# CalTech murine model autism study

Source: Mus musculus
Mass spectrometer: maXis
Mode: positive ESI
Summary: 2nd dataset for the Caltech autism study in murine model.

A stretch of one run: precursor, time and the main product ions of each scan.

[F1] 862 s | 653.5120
119.084 [3.6]
145.093 [4.7]
274.253 [3.0]
326.212 [3.4]
346.248 [3.1]
525.550 [3.3]
632.638 [4.0]
650.459 [4.0]
650.511 [3.3]
653.512 [100.0]

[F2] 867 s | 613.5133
355.068 [14.0]
590.452 [14.0]
602.459 [15.1]
610.183 [20.0]
611.183 [20.2]
611.391 [18.5]
611.492 [83.0]
611.535 [39.5]
611.896 [19.5]
613.518 [100.0]

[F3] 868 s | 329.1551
124.088 [12.6]
138.064 [8.8]
140.106 [9.2]
145.098 [10.0]
163.148 [7.7]
233.112 [13.0]
235.902 [12.6]
327.072 [8.4]
327.380 [9.2]
329.158 [100.0]

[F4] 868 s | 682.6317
81.073 [11.6]
262.256 [27.2]
280.263 [23.1]
298.273 [33.4]
646.608 [15.2]
664.641 [23.6]
665.617 [12.4]
679.540 [24.2]
680.606 [34.9]
682.639 [100.0]

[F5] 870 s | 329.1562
123.038 [11.8]
183.061 [12.3]
225.108 [8.9]
239.127 [20.2]
270.160 [10.8]
283.153 [23.2]
327.205 [21.7]
327.339 [11.8]
327.382 [18.7]
329.152 [100.0]

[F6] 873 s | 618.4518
150.092 [13.4]
202.124 [10.5]
495.349 [14.3]
604.468 [39.5]
605.469 [12.7]
615.442 [28.7]
615.481 [20.2]
615.539 [11.8]
616.470 [30.1]
618.455 [100.0]

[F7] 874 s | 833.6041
81.030 [5.6]
175.128 [4.1]
662.457 [3.8]
704.608 [8.5]
705.622 [4.8]
779.850 [6.4]
829.578 [3.7]
830.490 [3.9]
831.588 [13.7]
833.604 [100.0]

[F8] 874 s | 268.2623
97.100 [9.3]
109.098 [8.6]
111.113 [8.2]
113.140 [13.8]
126.133 [10.8]
139.145 [10.1]
196.136 [9.3]
209.191 [10.4]
226.255 [32.8]
268.261 [100.0]

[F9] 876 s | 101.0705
98.008 [12.1]
101.071 [100.0]

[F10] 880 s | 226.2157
83.087 [7.6]
90.978 [14.0]
97.103 [21.0]
117.977 [7.6]
143.959 [10.0]
156.978 [7.0]
158.965 [18.4]
161.968 [12.7]
184.207 [21.9]
226.214 [100.0]

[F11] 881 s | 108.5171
77.997 [82.8]
87.005 [93.7]
96.008 [82.8]
97.010 [37.5]
97.953 [43.8]
98.016 [100.0]

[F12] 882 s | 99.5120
86.978 [9.6]
87.005 [15.7]
87.988 [9.6]
88.004 [34.4]
90.024 [7.5]
94.001 [6.9]
96.010 [6.7]
96.912 [7.7]
97.010 [100.0]
97.113 [6.4]

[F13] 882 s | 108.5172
76.999 [13.1]
85.003 [12.7]
86.007 [12.7]
87.004 [100.0]
96.010 [37.5]
97.015 [16.0]
98.013 [47.6]
102.956 [12.4]
104.016 [10.5]
106.016 [23.3]

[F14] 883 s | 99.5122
79.000 [9.9]
82.996 [10.2]
87.005 [64.0]
87.085 [7.6]
88.005 [47.0]
89.004 [6.5]
93.948 [4.7]
96.009 [89.3]
97.009 [100.0]
98.005 [8.9]

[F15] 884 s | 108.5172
82.001 [12.7]
85.006 [11.2]
86.005 [31.1]
87.005 [100.0]
95.008 [12.4]
96.009 [50.9]
98.016 [37.8]
98.948 [12.0]
99.027 [12.0]

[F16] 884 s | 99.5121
78.999 [11.2]
87.004 [47.4]
88.004 [30.5]
89.003 [9.8]
91.011 [5.2]
93.002 [3.9]
94.000 [4.4]
96.009 [34.6]
97.009 [100.0]
98.007 [22.5]

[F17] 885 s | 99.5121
78.999 [14.3]
82.997 [13.6]
87.004 [81.4]
88.004 [32.9]
88.024 [4.7]
96.009 [67.8]
97.009 [100.0]
98.007 [13.2]

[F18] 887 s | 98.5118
78.000 [7.5]
85.052 [5.6]
86.002 [7.7]
87.005 [43.2]
90.947 [10.2]
95.011 [6.9]
95.987 [4.4]
96.008 [100.0]
96.048 [7.7]
97.002 [12.3]

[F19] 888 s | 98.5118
77.998 [15.0]
86.004 [4.3]
86.982 [5.5]
87.004 [66.4]
88.003 [5.0]
90.945 [3.4]
95.012 [11.8]
95.031 [6.4]
96.009 [100.0]
97.011 [5.4]

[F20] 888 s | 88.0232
76.984 [53.5]
78.001 [100.0]
86.006 [60.5]
86.083 [51.2]

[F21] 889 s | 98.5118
78.003 [3.7]
86.008 [8.5]
87.004 [95.7]
90.005 [3.7]
90.947 [4.0]
95.011 [6.3]
96.009 [100.0]
97.008 [13.5]

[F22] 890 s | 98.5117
77.998 [11.9]
86.004 [2.4]
87.004 [89.4]
87.117 [2.7]
88.003 [3.8]
90.011 [3.3]
90.946 [11.3]
95.011 [15.7]
96.010 [100.0]
97.009 [8.1]

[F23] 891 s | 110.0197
77.999 [9.0]
86.005 [10.9]
87.004 [100.0]
90.949 [3.9]
95.011 [3.1]
96.009 [76.1]
98.014 [8.2]
99.014 [27.4]
99.947 [6.9]
105.014 [6.5]

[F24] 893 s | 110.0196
77.999 [9.8]
86.006 [4.6]
87.004 [100.0]
88.004 [2.7]
95.010 [3.7]
96.009 [66.5]
98.014 [7.4]
99.013 [26.5]
99.947 [7.9]
105.015 [8.3]

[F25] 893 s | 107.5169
86.006 [100.0]
88.952 [62.7]
95.014 [98.0]
95.999 [49.0]

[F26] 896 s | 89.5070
77.998 [4.6]
86.006 [11.2]
87.004 [100.0]
88.004 [2.4]

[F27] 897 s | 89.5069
77.999 [4.4]
86.006 [5.3]
87.004 [100.0]

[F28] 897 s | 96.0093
78.000 [6.7]
86.007 [11.1]
87.004 [100.0]
90.947 [7.7]
96.010 [41.1]

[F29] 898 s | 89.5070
77.999 [7.0]
86.007 [6.1]
87.004 [100.0]
88.006 [2.4]

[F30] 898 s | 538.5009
262.916 [20.5]
402.255 [17.2]
492.735 [18.8]
502.243 [25.4]
507.476 [18.4]
507.517 [25.0]
509.996 [100.0]
510.498 [28.3]
518.996 [28.7]
519.997 [17.2]

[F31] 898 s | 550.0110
74.933 [4.8]
115.958 [14.2]
133.970 [13.2]
526.993 [98.5]
527.493 [14.1]
527.993 [5.9]
537.501 [6.3]
538.501 [100.0]
539.003 [17.7]
539.497 [11.6]

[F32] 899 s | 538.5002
309.814 [13.5]
451.992 [18.9]
475.099 [19.9]
493.122 [20.3]
498.441 [19.6]
498.501 [42.9]
507.495 [100.0]
508.000 [18.6]
510.004 [15.5]
526.993 [25.0]
